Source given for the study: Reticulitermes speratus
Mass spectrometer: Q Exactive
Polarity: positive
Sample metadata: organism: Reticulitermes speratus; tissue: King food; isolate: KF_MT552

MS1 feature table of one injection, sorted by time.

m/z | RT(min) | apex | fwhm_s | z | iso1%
353.3418 | 16.68 | 4.5e4 | 62 | - | -
313.0279 | 16.68 | 4.2e4 | 86 | - | -
419.2948 | 16.71 | 2.3e5 | 11 | 1 | 30
424.2384 | 16.71 | 1.9e5 | 11 | 1 | 30
561.2174 | 16.71 | 1.0e5 | 9 | - | -
367.1894 | 16.71 | 9.9e4 | 11 | 1 | 37
390.3132 | 16.71 | 9.1e4 | 9 | - | -
524.4160 | 16.71 | 8.9e4 | 9 | - | -
400.2636 | 16.71 | 8.1e4 | 8 | - | -
251.0370 | 16.71 | 5.7e4 | 161 | - | -
374.1813 | 16.71 | 5.0e4 | 21 | - | -
441.2738 | 16.71 | 4.6e4 | 8 | - | -
370.3316 | 16.75 | 9.8e4 | 9 | - | -
338.3421 | 16.75 | 7.1e4 | 8 | - | -
316.0020 | 16.75 | 4.1e4 | 57 | - | -
488.2860 | 16.75 | 4.0e4 | 124 | - | -
356.3524 | 16.75 | 4.0e4 | 8 | - | -
305.2327 | 16.78 | 4.4e4 | 17 | - | -
364.9865 | 16.81 | 4.7e4 | 21 | - | -
270.2793 | 16.81 | 4.1e4 | 47 | - | -
661.4188 | 16.84 | 4.7e4 | 7 | - | -
380.1913 | 16.84 | 4.1e4 | 15 | - | -
658.4371 | 16.87 | 7.0e4 | 7 | - | -
580.3328 | 16.87 | 4.5e4 | 60 | - | -
404.2644 | 16.87 | 4.4e4 | 128 | - | -
304.2919 | 16.87 | 4.3e4 | 17 | - | -
306.2780 | 16.93 | 1.0e5 | 9 | - | -
672.5263 | 16.93 | 6.6e4 | 9 | - | -
676.2978 | 16.93 | 4.4e4 | 42 | - | -
246.1014 | 16.96 | 1.4e5 | 147 | - | -
554.4266 | 16.96 | 7.7e4 | 7 | - | -
360.2382 | 16.96 | 5.3e4 | 169 | - | -
269.0630 | 16.96 | 5.0e4 | 57 | - | -
229.1436 | 16.96 | 4.9e4 | 25 | - | -
474.2702 | 16.96 | 4.5e4 | 51 | - | -
495.0910 | 16.99 | 4.5e4 | 11 | - | -
304.1968 | 17.05 | 1.4e5 | 24 | - | -
304.2977 | 17.05 | 9.2e4 | 32 | - | -
308.0126 | 17.05 | 5.6e4 | 77 | - | -
378.9778 | 17.08 | 2.2e5 | 8 | - | -
